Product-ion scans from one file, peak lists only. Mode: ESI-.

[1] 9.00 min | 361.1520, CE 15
m/z 113.0243 I 0.02, m/z 175.0249 I 0.01, m/z 187.0071 I 0.04,
m/z 193.0355 I 0.01, m/z 288.9705 I 0.02, m/z 361.1509 I 1.00

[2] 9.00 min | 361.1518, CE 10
m/z 113.0243 I 0.01, m/z 175.0248 I 0.01, m/z 187.0071 I 0.03,
m/z 288.9704 I 0.01, m/z 361.1508 I 1.00

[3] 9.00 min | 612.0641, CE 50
m/z 79.9558 I 0.26, m/z 80.9636 I 0.38, m/z 85.0279 I 0.04,
m/z 93.0330 I 0.12, m/z 113.0228 I 0.03, m/z 124.0151 I 0.23,
m/z 139.0386 I 0.63, m/z 150.0546 I 0.71, m/z 151.0578 I 0.04,
m/z 194.0445 I 0.36, m/z 203.9720 I 0.03, m/z 216.0265 I 0.10,
m/z 218.9956 I 1.00, m/z 219.9990 I 0.05

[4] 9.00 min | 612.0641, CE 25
m/z 113.0230 I 0.03, m/z 194.0447 I 0.24, m/z 218.9957 I 1.00,
m/z 219.9992 I 0.05, m/z 370.0771 I 0.18, m/z 371.0804 I 0.02,
m/z 392.0593 I 0.05

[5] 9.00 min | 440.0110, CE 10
m/z 187.0070 I 0.12, m/z 230.0130 I 0.57, m/z 440.0094 I 1.00

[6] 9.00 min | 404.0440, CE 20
m/z 187.0070 I 1.00

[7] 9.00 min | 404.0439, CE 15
m/z 187.0071 I 1.00, m/z 404.0425 I 0.10

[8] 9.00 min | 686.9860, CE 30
m/z 113.0242 I 0.02, m/z 187.0070 I 1.00, m/z 188.0104 I 0.03,
m/z 189.0029 I 0.04, m/z 193.0506 I 0.10, m/z 273.0075 I 0.09,
m/z 333.0117 I 0.21, m/z 339.0550 I 0.04, m/z 412.9686 I 0.33,
m/z 419.0121 I 0.92, m/z 437.0226 I 0.15, m/z 447.1130 I 0.08,
m/z 527.0696 I 0.53, m/z 607.0269 I 0.08

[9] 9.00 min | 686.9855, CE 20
m/z 187.0070 I 0.63, m/z 188.0104 I 0.04, m/z 189.0027 I 0.04,
m/z 273.0076 I 0.12, m/z 397.0042 I 0.11, m/z 412.9685 I 0.21,
m/z 419.0127 I 0.03, m/z 527.0696 I 0.21, m/z 607.0266 I 1.00

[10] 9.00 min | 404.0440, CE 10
m/z 187.0071 I 1.00, m/z 314.9496 I 0.02, m/z 404.0425 I 0.78

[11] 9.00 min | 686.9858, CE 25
m/z 113.0241 I 0.03, m/z 187.0070 I 1.00, m/z 188.0105 I 0.05,
m/z 189.0027 I 0.05, m/z 193.0506 I 0.05, m/z 273.0078 I 0.15,
m/z 333.0118 I 0.10, m/z 397.0042 I 0.04, m/z 412.9686 I 0.56,
m/z 419.0123 I 0.34, m/z 437.0231 I 0.04, m/z 527.0698 I 0.72,
m/z 607.0265 I 0.46

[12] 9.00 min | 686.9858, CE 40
m/z 107.0501 I 0.09, m/z 187.0070 I 1.00, m/z 193.0506 I 0.13,
m/z 242.9647 I 0.10, m/z 310.9547 I 0.08, m/z 333.0118 I 0.25,
m/z 339.0553 I 0.45, m/z 357.0660 I 0.07, m/z 359.9988 I 0.10,
m/z 375.0224 I 0.07, m/z 403.9886 I 0.19, m/z 419.0122 I 0.53,
m/z 437.0227 I 0.09, m/z 447.1132 I 0.07

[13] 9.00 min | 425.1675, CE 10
m/z 187.0069 I 0.01, m/z 425.1665 I 1.00

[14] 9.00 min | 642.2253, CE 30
m/z 107.0501 I 0.03, m/z 187.0070 I 1.00, m/z 230.0128 I 0.03

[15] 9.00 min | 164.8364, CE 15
m/z 96.9600 I 0.01, m/z 107.0501 I 0.01, m/z 121.0294 I 0.01,
m/z 121.0658 I 0.01, m/z 136.9323 I 0.04, m/z 150.0323 I 0.01,
m/z 162.9850 I 0.01, m/z 164.8361 I 1.00

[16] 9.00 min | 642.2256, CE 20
m/z 187.0070 I 1.00, m/z 230.0129 I 0.03

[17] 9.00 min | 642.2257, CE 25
m/z 187.0070 I 1.00, m/z 230.0130 I 0.03

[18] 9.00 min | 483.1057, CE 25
m/z 145.0608 I 0.02, m/z 218.9960 I 1.00, m/z 219.9995 I 0.05,
m/z 241.1186 I 0.05

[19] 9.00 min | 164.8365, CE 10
m/z 96.9600 I 0.01, m/z 136.9323 I 0.02, m/z 150.0323 I 0.01,
m/z 162.9851 I 0.01, m/z 164.8361 I 1.00

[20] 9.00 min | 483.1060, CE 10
m/z 218.9963 I 0.52, m/z 219.9997 I 0.03, m/z 241.1189 I 0.08,
m/z 392.0591 I 0.01, m/z 393.0625 I 0.01, m/z 483.1053 I 1.00

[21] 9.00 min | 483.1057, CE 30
m/z 80.9640 I 0.03, m/z 139.0389 I 0.02, m/z 145.0608 I 0.04,
m/z 218.9960 I 1.00, m/z 219.9994 I 0.05, m/z 241.1186 I 0.03

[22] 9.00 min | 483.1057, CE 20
m/z 218.9960 I 1.00, m/z 219.9995 I 0.05, m/z 241.1186 I 0.06,
m/z 483.1057 I 0.05

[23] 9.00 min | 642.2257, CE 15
m/z 187.0070 I 1.00, m/z 230.0129 I 0.02

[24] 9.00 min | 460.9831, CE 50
m/z 79.9563 I 0.42, m/z 80.9641 I 0.57, m/z 124.0155 I 0.41,
m/z 139.0390 I 1.00, m/z 140.0420 I 0.05, m/z 150.0549 I 0.02,
m/z 203.9726 I 0.04, m/z 216.0270 I 0.03, m/z 218.9960 I 0.91,
m/z 219.8446 I 0.03, m/z 219.9994 I 0.05, m/z 247.9644 I 0.05

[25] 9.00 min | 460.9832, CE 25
m/z 218.9960 I 1.00, m/z 219.9994 I 0.05

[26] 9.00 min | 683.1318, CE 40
m/z 79.9572 I 0.05, m/z 107.0501 I 0.13, m/z 187.0070 I 1.00,
m/z 189.0028 I 0.03, m/z 193.0506 I 0.04, m/z 230.0130 I 0.03

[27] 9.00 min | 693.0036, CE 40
m/z 79.9572 I 0.04, m/z 96.9600 I 0.05, m/z 107.0501 I 0.06,
m/z 149.0607 I 0.04, m/z 178.0271 I 0.03, m/z 187.0070 I 0.79,
m/z 188.0105 I 0.02, m/z 189.0026 I 0.03, m/z 193.0506 I 1.00,
m/z 229.0177 I 0.03, m/z 273.0077 I 0.26

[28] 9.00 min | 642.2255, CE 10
m/z 187.0070 I 1.00, m/z 230.0128 I 0.03

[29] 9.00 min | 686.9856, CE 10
m/z 187.0070 I 0.46, m/z 188.0100 I 0.04, m/z 189.0026 I 0.03,
m/z 273.0075 I 0.07, m/z 397.0035 I 0.30, m/z 399.0007 I 0.02,
m/z 607.0267 I 1.00, m/z 686.9834 I 0.44

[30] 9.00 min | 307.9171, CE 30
m/z 82.0290 I 0.55, m/z 87.0079 I 0.03, m/z 144.9447 I 0.07,
m/z 145.0610 I 0.10, m/z 150.0553 I 0.12, m/z 155.9744 I 0.03,
m/z 161.9858 I 1.00, m/z 162.9898 I 0.03, m/z 194.0453 I 0.09,
m/z 227.9194 I 0.04, m/z 241.1186 I 0.02

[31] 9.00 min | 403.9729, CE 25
m/z 82.0288 I 0.08, m/z 113.0234 I 0.02, m/z 161.9857 I 0.84,
m/z 162.8381 I 0.03, m/z 162.9895 I 0.03, m/z 218.9961 I 1.00,
m/z 219.9995 I 0.06, m/z 403.9746 I 0.03

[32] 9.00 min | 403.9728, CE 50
m/z 77.9643 I 0.05, m/z 79.9562 I 0.23, m/z 80.9640 I 0.28,
m/z 82.0287 I 1.00, m/z 83.0320 I 0.03, m/z 85.0283 I 0.02,
m/z 124.0154 I 0.28, m/z 138.9695 I 0.05, m/z 139.0389 I 0.50,
m/z 140.0422 I 0.03, m/z 140.9653 I 0.02, m/z 161.9856 I 0.39,
m/z 162.8380 I 0.07, m/z 218.9960 I 0.29

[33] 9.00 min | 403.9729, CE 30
m/z 79.9562 I 0.02, m/z 80.9641 I 0.04, m/z 82.0287 I 0.16,
m/z 113.0234 I 0.03, m/z 139.0390 I 0.04, m/z 161.9856 I 0.84,
m/z 162.8381 I 0.04, m/z 162.9896 I 0.02, m/z 218.9961 I 1.00,
m/z 219.9995 I 0.06, m/z 302.9248 I 0.02

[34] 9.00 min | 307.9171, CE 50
m/z 70.0289 I 0.02, m/z 77.9647 I 0.09, m/z 82.0290 I 1.00,
m/z 83.0323 I 0.04, m/z 90.9705 I 0.03, m/z 93.0337 I 0.08,
m/z 127.0504 I 0.03, m/z 144.9447 I 0.04, m/z 145.0609 I 0.04,
m/z 150.0553 I 0.09, m/z 161.9858 I 0.13, m/z 162.8926 I 0.03

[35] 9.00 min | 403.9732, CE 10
m/z 161.9861 I 0.42, m/z 162.9895 I 0.01, m/z 218.9964 I 0.37,
m/z 219.9999 I 0.02, m/z 340.0366 I 0.02, m/z 403.9729 I 1.00

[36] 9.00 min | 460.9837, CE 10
m/z 218.9965 I 0.40, m/z 219.9999 I 0.02, m/z 392.0599 I 0.02,
m/z 423.9967 I 0.01, m/z 460.9832 I 1.00

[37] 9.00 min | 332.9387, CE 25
m/z 79.9573 I 0.02, m/z 107.0503 I 0.05, m/z 113.0244 I 0.03,
m/z 165.0006 I 0.03, m/z 187.0071 I 1.00, m/z 208.9908 I 0.06,
m/z 252.9407 I 0.15, m/z 253.0721 I 0.04

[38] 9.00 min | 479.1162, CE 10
m/z 186.0384 I 0.23, m/z 187.0070 I 0.23, m/z 188.0105 I 0.02,
m/z 189.0026 I 0.02, m/z 301.0669 I 0.19, m/z 398.9897 I 0.07,
m/z 411.1272 I 0.03, m/z 432.9367 I 0.06, m/z 433.1090 I 1.00,
m/z 479.1162 I 0.31

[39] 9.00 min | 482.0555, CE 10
m/z 370.0777 I 0.03, m/z 392.0596 I 1.00, m/z 393.0630 I 0.12,
m/z 445.9791 I 0.03, m/z 482.0541 I 0.09

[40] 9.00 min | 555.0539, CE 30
m/z 113.0230 I 0.03, m/z 150.0547 I 0.04, m/z 161.9853 I 0.09,
m/z 175.0235 I 0.02, m/z 194.0446 I 0.11, m/z 216.0266 I 1.00,
m/z 217.0302 I 0.06, m/z 392.0591 I 0.38, m/z 393.0624 I 0.05

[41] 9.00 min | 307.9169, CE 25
m/z 82.0290 I 0.24, m/z 87.0079 I 0.02, m/z 144.9447 I 0.05,
m/z 145.0611 I 0.07, m/z 150.0553 I 0.05, m/z 161.9858 I 1.00,
m/z 162.9899 I 0.03, m/z 194.0452 I 0.11, m/z 227.9193 I 0.04,
m/z 241.1188 I 0.04

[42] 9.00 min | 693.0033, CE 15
m/z 187.0071 I 0.51, m/z 188.0105 I 0.04, m/z 189.0030 I 0.04,
m/z 273.0078 I 0.81, m/z 397.0038 I 0.47, m/z 403.0471 I 0.03,
m/z 483.0042 I 1.00

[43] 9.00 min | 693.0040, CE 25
m/z 187.0070 I 0.54, m/z 188.0106 I 0.02, m/z 189.0028 I 0.03,
m/z 193.0506 I 0.12, m/z 273.0077 I 1.00, m/z 397.0037 I 0.06,
m/z 403.0473 I 0.10, m/z 483.0042 I 0.05

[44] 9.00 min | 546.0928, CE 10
m/z 218.9961 I 1.00, m/z 219.9997 I 0.05

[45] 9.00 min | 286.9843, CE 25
m/z 79.9567 I 0.03, m/z 80.9645 I 0.06, m/z 139.0394 I 0.07,
m/z 160.8414 I 0.03, m/z 218.9964 I 1.00, m/z 219.9998 I 0.06

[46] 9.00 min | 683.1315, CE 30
m/z 107.0501 I 0.03, m/z 187.0070 I 1.00, m/z 230.0130 I 0.02,
m/z 273.0076 I 0.02, m/z 409.0452 I 0.03

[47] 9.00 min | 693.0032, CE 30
m/z 96.9600 I 0.03, m/z 187.0070 I 0.75, m/z 188.0103 I 0.02,
m/z 189.0029 I 0.03, m/z 193.0506 I 0.42, m/z 229.0178 I 0.03,
m/z 273.0076 I 1.00, m/z 397.0035 I 0.02, m/z 403.0473 I 0.09

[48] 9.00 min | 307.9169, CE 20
m/z 82.0290 I 0.09, m/z 144.9447 I 0.02, m/z 145.0611 I 0.03,
m/z 150.0553 I 0.02, m/z 161.9859 I 1.00, m/z 162.9898 I 0.03,
m/z 194.0452 I 0.10, m/z 217.8601 I 0.03, m/z 227.9195 I 0.03,
m/z 241.1189 I 0.06

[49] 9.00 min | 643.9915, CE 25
m/z 187.0070 I 1.00, m/z 188.0104 I 0.04, m/z 230.0130 I 0.49,
m/z 231.0163 I 0.03, m/z 273.0079 I 0.03, m/z 333.0119 I 0.04,
m/z 376.0178 I 0.24, m/z 394.0281 I 0.07, m/z 412.9687 I 0.24,
m/z 455.9745 I 0.89, m/z 456.0663 I 0.02, m/z 484.0755 I 0.20,
m/z 564.0319 I 0.46

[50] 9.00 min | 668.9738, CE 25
m/z 187.0070 I 1.00, m/z 188.0100 I 0.03, m/z 189.0025 I 0.03,
m/z 230.0129 I 0.09, m/z 273.0075 I 0.04, m/z 322.9212 I 0.02,
m/z 333.0120 I 0.03, m/z 379.0172 I 0.78, m/z 397.0032 I 0.04,
m/z 412.9683 I 0.19, m/z 458.9740 I 0.53, m/z 521.0263 I 0.16,
m/z 600.9837 I 0.02

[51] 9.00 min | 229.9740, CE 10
m/z 161.9862 I 1.00, m/z 162.9900 I 0.03, m/z 185.9257 I 0.04,
m/z 229.9742 I 0.03

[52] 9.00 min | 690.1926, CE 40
m/z 79.9573 I 0.06, m/z 80.9651 I 0.02, m/z 107.0502 I 0.16,
m/z 187.0070 I 1.00

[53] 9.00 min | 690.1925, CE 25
m/z 187.0071 I 1.00

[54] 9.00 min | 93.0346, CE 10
m/z 92.0263 I 0.01, m/z 92.9280 I 0.01, m/z 93.0344 I 1.00

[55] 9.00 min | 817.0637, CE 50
m/z 148.9672 I 0.03, m/z 150.0538 I 0.04, m/z 164.9622 I 0.06,
m/z 173.9626 I 0.02, m/z 198.0151 I 0.02, m/z 203.9733 I 0.03,
m/z 216.0258 I 0.07, m/z 221.9839 I 0.14, m/z 247.9632 I 1.00,
m/z 248.9663 I 0.09

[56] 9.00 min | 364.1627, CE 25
m/z 75.0087 I 0.03, m/z 85.0292 I 0.02, m/z 113.0243 I 0.07,
m/z 121.0292 I 0.03, m/z 162.8390 I 0.03, m/z 187.0070 I 0.05,
m/z 249.0617 I 1.00, m/z 264.0493 I 0.03, m/z 274.0161 I 0.03,
m/z 364.1616 I 0.52

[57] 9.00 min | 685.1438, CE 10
m/z 187.0070 I 0.26, m/z 188.0104 I 0.04, m/z 189.0029 I 0.07,
m/z 273.0077 I 1.00, m/z 290.0882 I 0.07, m/z 397.0036 I 0.15,
m/z 474.9460 I 0.05

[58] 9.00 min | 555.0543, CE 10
m/z 392.0594 I 1.00, m/z 393.0627 I 0.12

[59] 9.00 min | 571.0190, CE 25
m/z 82.0284 I 0.05, m/z 161.9853 I 0.90, m/z 274.9977 I 0.03,
m/z 292.0127 I 0.06, m/z 304.0129 I 0.09, m/z 310.9646 I 0.07,
m/z 311.9484 I 0.03, m/z 315.0289 I 0.38, m/z 316.0323 I 0.04,
m/z 333.9539 I 0.08, m/z 348.0031 I 0.04, m/z 394.9858 I 1.00,
m/z 395.9890 I 0.11, m/z 408.0242 I 0.11

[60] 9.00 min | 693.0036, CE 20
m/z 187.0071 I 0.46, m/z 188.0105 I 0.02, m/z 189.0031 I 0.03,
m/z 193.0507 I 0.03, m/z 273.0078 I 1.00, m/z 397.0037 I 0.20,
m/z 403.0475 I 0.09, m/z 483.0043 I 0.28

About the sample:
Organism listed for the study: Homo sapiens
Data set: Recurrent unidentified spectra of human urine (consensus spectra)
